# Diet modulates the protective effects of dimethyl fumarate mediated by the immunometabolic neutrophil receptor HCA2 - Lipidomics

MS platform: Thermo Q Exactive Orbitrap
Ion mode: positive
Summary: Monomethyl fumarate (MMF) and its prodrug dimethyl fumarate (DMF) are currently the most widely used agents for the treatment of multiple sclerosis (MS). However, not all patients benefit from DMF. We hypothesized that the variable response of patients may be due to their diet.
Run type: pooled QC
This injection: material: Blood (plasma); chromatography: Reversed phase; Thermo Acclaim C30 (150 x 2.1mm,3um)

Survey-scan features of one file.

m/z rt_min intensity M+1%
802.568 16.29 3.0e5 -
650.646 16.29 2.6e5 -
743.537 16.29 2.6e5 -
882.490 16.29 2.1e5 -
1316.056 16.34 4.9e6 90
729.523 16.34 3.5e6 43
684.608 16.34 2.1e6 38
1284.088 16.34 1.7e6 78
697.606 16.34 1.6e6 -
698.601 16.34 1.6e6 45
865.497 16.34 1.4e6 44
880.672 16.34 1.1e6 43
1300.924 16.34 9.6e5 148
719.494 16.34 9.5e5 42
933.486 16.34 8.9e5 46
1368.068 16.34 8.9e5 95
605.548 16.34 8.8e5 46
797.508 16.34 8.8e5 54
640.584 16.34 7.2e5 29
1302.249 16.34 7.0e5 -
325.016 16.34 6.9e5 30
1300.289 16.34 6.9e5 -
746.510 16.34 6.5e5 37
325.267 16.34 5.9e5 -
712.644 16.34 5.8e5 66
670.593 16.34 5.3e5 -
882.688 16.34 3.4e5 69
923.456 16.34 2.7e5 -
636.629 16.34 2.6e5 -
607.389 16.34 2.5e5 -
727.620 16.34 2.5e5 -
806.601 16.34 2.4e5 -
411.345 16.36 6.0e6 24
878.697 16.36 4.2e6 72
656.535 16.36 2.2e6 44
827.698 16.36 1.9e6 -
776.650 16.36 1.7e6 63
661.489 16.36 1.5e6 36
645.543 16.36 9.4e5 49
786.634 16.36 5.7e5 -
1001.471 16.36 5.5e5 73
947.500 16.36 4.1e5 -
855.470 16.36 2.7e5 -
879.514 16.36 2.6e5 -
811.528 16.36 2.4e5 -
1216.063 16.39 1.2e6 89
1242.078 16.39 7.5e5 79
998.756 16.39 5.4e5 57
908.732 16.39 4.0e5 -
912.765 16.39 3.3e5 -
1322.146 16.39 2.2e5 -
1326.100 16.44 4.8e6 91
808.620 16.44 1.7e6 43
980.277 16.44 1.1e6 95
576.534 16.44 1.1e6 43
1220.035 16.44 5.7e5 93
913.688 16.44 4.7e5 60
603.531 16.44 4.5e5 43
974.750 16.44 4.3e5 39
900.679 16.44 3.7e5 64
830.601 16.44 3.4e5 -
580.602 16.44 3.0e5 -
852.585 16.44 2.3e5 -
754.655 16.44 2.1e5 -
802.666 16.48 6.6e6 51
465.393 16.48 1.3e6 31
493.424 16.48 8.9e5 43
577.516 16.48 7.6e5 44
824.646 16.48 7.1e5 60
734.605 16.48 3.4e5 -
798.636 16.48 2.2e5 -
687.553 16.50 1.1e7 46
1309.159 16.50 9.9e6 90
648.629 16.50 9.8e6 48
682.597 16.50 9.7e6 46
1335.175 16.50 2.5e6 100
1318.233 16.50 2.4e6 91
612.607 16.50 2.3e6 48
703.527 16.50 1.0e6 42
836.651 16.50 9.0e5 -
1022.756 16.50 7.6e5 61
686.584 16.50 6.7e5 -
600.607 16.50 2.6e5 -
738.599 16.50 2.4e5 -
760.621 16.54 3.2e6 51
495.441 16.54 2.2e6 31
521.456 16.54 1.7e6 30
841.717 16.54 1.6e6 55
619.602 16.54 1.1e6 45
782.603 16.54 8.1e5 53
810.682 16.54 5.5e5 39
804.586 16.54 5.2e5 59
383.315 16.54 4.3e5 -
707.678 16.54 3.8e5 40
863.701 16.54 2.7e5 60
264.268 16.54 2.7e5 -
872.573 16.54 2.2e5 49
749.548 16.58 3.3e6 53
744.592 16.58 1.8e6 49
727.566 16.58 1.5e6 58
856.675 16.58 1.5e6 51
803.700 16.58 1.0e6 52
852.683 16.62 5.0e6 53
1361.191 16.62 5.8e5 88
1352.117 16.62 5.6e5 89
825.687 16.62 2.3e5 -
713.569 16.65 1.1e7 50
708.614 16.65 8.8e6 49
654.640 16.65 2.7e6 49
854.697 16.65 2.4e6 49
676.621 16.65 2.3e6 48
519.441 16.65 1.7e6 36
491.409 16.65 1.1e6 -
729.543 16.65 1.1e6 49
911.729 16.65 8.9e5 46
1283.145 16.65 7.5e5 -
1000.768 16.65 5.6e5 64
636.628 16.65 4.8e5 -
784.620 16.65 4.1e5 -
644.595 16.71 1.2e7 43
604.602 16.71 7.1e6 41
622.613 16.71 3.7e6 39
870.694 16.71 1.6e6 56
810.638 16.71 1.4e6 65
937.745 16.71 1.1e6 60
874.666 16.71 9.1e5 68
586.591 16.71 8.6e5 -
1528.264 16.71 6.6e5 -
892.673 16.71 3.9e5 50
832.619 16.71 2.9e5 56
772.658 16.71 2.8e5 -
906.770 16.71 2.2e5 -
932.790 16.71 2.1e5 81
905.669 16.76 1.1e7 54
1652.374 16.76 3.7e6 105
973.657 16.76 3.3e6 56
1459.288 16.76 2.1e6 98
1041.644 16.76 2.0e6 62
912.768 16.76 1.8e6 65
1109.632 16.76 1.6e6 51
818.663 16.76 1.4e6 52
895.640 16.76 1.1e6 63
1630.392 16.76 1.0e6 144
838.183 16.76 1.0e6 -
1732.410 16.76 9.8e5 85
922.659 16.76 9.7e5 54
1024.772 16.76 9.2e5 76
919.687 16.76 8.9e5 48
853.654 16.76 8.3e5 72
778.608 16.76 7.9e5 -
1245.027 16.76 7.5e5 161
1279.524 16.76 7.4e5 81
1177.620 16.76 7.4e5 67
987.674 16.76 7.1e5 45
1055.660 16.76 6.1e5 56
963.628 16.76 6.0e5 61
1123.649 16.76 5.7e5 76
933.694 16.76 4.8e5 69
1720.361 16.76 4.6e5 -
1191.636 16.76 4.5e5 57
872.177 16.76 4.1e5 -
1099.604 16.76 3.9e5 54
990.647 16.76 3.5e5 49
1245.605 16.76 3.5e5 62
906.172 16.76 3.4e5 -
940.166 16.76 3.4e5 -
948.740 16.76 3.2e5 -
1347.010 16.76 3.1e5 -
840.644 16.76 3.0e5 -
1313.016 16.76 3.0e5 220
921.713 16.76 2.9e5 -
1381.510 16.76 2.8e5 -
1167.591 16.76 2.6e5 73
798.694 16.76 2.5e5 -
1058.631 16.76 2.5e5 62
589.554 16.76 2.3e5 -
828.683 16.81 3.1e6 56
877.727 16.81 2.4e6 60
844.678 16.81 2.3e6 53
629.548 16.81 1.1e6 43
866.659 16.81 6.0e5 57
1031.615 16.81 4.4e5 62
815.804 16.81 4.2e5 -
832.581 16.81 2.5e5 -
934.648 16.81 2.3e5 89
917.720 16.86 5.4e6 62
998.757 16.86 9.3e5 70
1649.373 16.88 1.3e6 109
954.787 16.88 3.6e5 -
1730.412 16.88 2.2e5 -
794.687 16.92 1.0e7 53
812.699 16.92 8.5e6 53
632.634 16.92 4.9e6 48
614.623 16.92 7.1e5 46
1646.371 16.92 5.6e5 108
902.665 16.92 5.4e5 62
970.653 16.92 2.1e5 -
891.706 16.95 1.0e6 -
786.638 16.95 8.6e5 50
865.689 16.95 6.2e5 53
1038.642 16.95 3.6e5 59
670.609 16.97 1.8e6 49
630.619 16.97 1.0e6 -
903.285 16.97 7.1e5 87
648.630 16.97 5.2e5 38
950.757 16.97 3.5e5 65
963.336 16.97 3.3e5 -
962.335 16.97 3.2e5 -
921.408 16.97 2.7e5 -
961.338 16.97 2.4e5 -
672.627 17.00 2.8e6 44
675.554 17.00 2.5e6 49
650.645 17.00 2.1e6 46
739.585 17.00 1.7e6 53
734.630 17.00 1.2e6 49
916.674 17.00 3.9e5 55
517.425 17.00 2.1e5 36
894.695 17.05 3.8e6 56
789.601 17.08 3.4e6 55
784.647 17.08 3.0e6 54
1000.775 17.08 1.3e6 69
765.602 17.08 1.3e6 53
760.646 17.08 1.2e6 50
841.720 17.08 4.5e5 -
974.759 17.08 2.4e5 70
805.577 17.11 4.9e5 -
701.572 17.11 3.5e5 44
696.616 17.11 2.1e5 54
892.711 17.13 5.8e5 -
606.620 17.13 5.4e5 42
886.751 17.13 2.6e5 62
646.613 17.17 2.8e6 43
624.631 17.17 1.8e6 47
1054.301 17.17 7.0e5 99
684.629 17.17 6.5e5 49
812.656 17.17 2.6e5 52
644.636 17.17 2.5e5 50
915.707 17.26 2.3e6 64
769.612 17.26 1.7e6 54
747.631 17.26 1.7e6 56
910.752 17.26 1.3e6 62
785.589 17.26 4.8e5 -
477.337 17.26 3.7e5 37
485.400 17.26 3.0e5 34
761.628 17.26 2.8e5 57
931.681 17.26 2.3e5 58
870.697 17.29 4.7e6 56
976.775 17.29 5.1e5 64
892.677 17.29 5.0e5 58
839.701 17.29 4.0e5 42
751.625 17.29 2.6e5 55
819.725 17.29 2.4e5 21
690.638 17.32 5.7e6 46
668.656 17.32 5.0e6 44
650.646 17.32 6.8e5 45
733.614 17.32 4.0e5 -
836.697 17.32 3.3e5 -
986.759 17.32 3.0e5 71
773.603 17.32 2.3e5 56
1326.262 17.35 4.9e5 89
618.619 17.39 6.2e6 46
636.630 17.39 2.9e6 46
1294.235 17.39 7.9e5 95
600.609 17.39 6.7e5 43
674.585 17.39 3.6e5 40
867.705 17.41 4.1e5 57
705.580 17.41 3.1e5 51
939.763 17.41 2.5e5 54
765.601 17.49 4.4e6 51
781.577 17.49 5.2e5 -
919.687 17.49 3.0e5 -
760.645 17.51 3.8e6 49
851.698 17.51 1.1e6 48
848.694 17.51 9.6e5 54
829.715 17.55 6.9e6 49
826.709 17.55 4.2e5 -
939.791 17.55 4.2e5 -
896.706 17.55 4.0e5 -
543.440 17.55 2.4e5 -
1372.119 17.59 5.4e6 94
684.564 17.59 3.8e6 -
726.633 17.59 1.9e6 47
912.764 17.59 1.7e6 56
725.638 17.59 1.5e6 -
689.505 17.59 1.5e6 48
886.746 17.59 9.8e5 90
1029.502 17.59 8.1e5 -
339.032 17.59 7.6e5 -
774.543 17.59 7.6e5 -
698.625 17.59 7.2e5 -
339.283 17.59 6.7e5 -
597.487 17.59 6.4e5 -
858.692 17.59 6.4e5 56
599.502 17.59 6.3e5 50
808.700 17.59 5.8e5 -
883.499 17.59 5.3e5 -
975.534 17.59 5.1e5 -
789.619 17.59 5.1e5 -
860.732 17.59 4.8e5 72
1176.852 17.59 4.7e5 77
865.686 17.59 4.1e5 -
573.485 17.59 3.6e5 -
771.569 17.59 3.3e5 -
647.559 17.59 2.8e5 -
879.741 17.63 5.3e6 66
757.554 17.63 4.2e6 54
853.726 17.63 3.9e6 64
914.779 17.63 3.0e6 81
888.763 17.63 2.4e6 65
634.647 17.63 1.7e6 45
893.527 17.63 1.4e6 71
1357.320 17.63 1.3e6 -
1424.131 17.63 1.3e6 99
747.523 17.63 1.2e6 50
961.519 17.63 1.1e6 52
825.541 17.63 1.0e6 65
962.754 17.63 9.3e5 85
988.769 17.63 6.9e5 74
740.674 17.63 6.8e5 59
984.735 17.63 6.7e5 -
726.662 17.63 3.9e5 -
904.716 17.63 3.8e5 57
843.699 17.63 3.6e5 -
774.635 17.63 3.3e5 -
755.651 17.63 3.1e5 -
1377.205 17.67 1.0e7 85
411.346 17.67 5.9e6 24
919.733 17.67 4.6e6 63
893.718 17.67 4.2e6 56
856.713 17.67 1.5e6 56
1398.133 17.67 1.4e6 -
783.571 17.67 8.5e5 -
1404.230 17.67 7.1e5 -
965.805 17.67 5.9e5 68
693.603 17.67 5.3e5 -
282.278 17.67 3.0e5 -
512.916 17.67 2.6e5 -
628.372 17.72 4.5e6 38
731.556 17.72 3.0e6 53
1272.125 17.72 1.1e6 88
1298.141 17.72 1.0e6 90
465.393 17.72 1.0e6 -
911.674 17.72 4.6e5 57
256.299 17.72 4.0e5 -
908.711 17.72 3.7e5 -
608.633 17.76 1.1e6 48
631.563 17.76 1.0e6 46
1327.206 17.76 8.4e5 112
788.652 17.76 6.0e5 59
1014.789 17.76 2.7e5 -
658.647 17.76 2.2e5 -
1408.178 17.79 8.3e6 102
1434.195 17.79 3.4e6 95
638.644 17.79 2.3e6 47
660.626 17.79 1.7e6 45
605.547 17.79 1.6e6 37
1128.315 17.79 1.1e6 92
549.487 17.79 1.0e6 38
620.633 17.79 6.1e5 38
804.683 17.79 3.8e5 -
817.628 17.79 3.6e5 -
630.615 17.79 3.3e5 -
1029.808 17.79 2.8e5 -
565.554 17.79 2.7e5 52
1028.805 17.79 2.6e5 -
1350.169 17.79 2.6e5 -
591.571 17.79 2.2e5 -
1460.210 17.82 5.1e6 103
757.573 17.82 4.7e6 60
523.472 17.82 1.1e6 42
809.587 17.82 6.2e5 -
1324.158 17.82 5.9e5 98
719.618 17.82 3.9e5 -
945.561 17.82 3.0e5 69
1015.694 17.82 2.2e5 -
600.591 17.82 2.2e5 -
786.659 17.85 1.9e6 59
791.615 17.85 1.8e6 53
547.472 17.85 9.2e5 38
778.665 17.85 7.3e5 -
777.672 17.85 4.4e5 -
830.698 17.88 2.1e6 57
852.681 17.88 2.8e5 -
884.709 17.88 2.5e5 75
839.672 17.88 2.1e5 -
1391.238 17.91 4.2e6 93
1339.206 17.91 1.2e6 80
683.595 17.91 4.8e5 -
704.652 17.91 4.5e5 49
682.671 17.91 4.3e5 51
964.740 17.91 3.7e5 72
969.694 17.91 3.0e5 75
650.645 17.96 1.1e7 48
1322.264 17.96 4.5e6 94
614.623 17.96 2.4e6 47
688.600 17.96 8.0e5 46
1365.222 17.96 6.0e5 104
740.614 17.96 3.2e5 -
264.268 17.96 2.9e5 -
1014.751 17.96 2.8e5 -
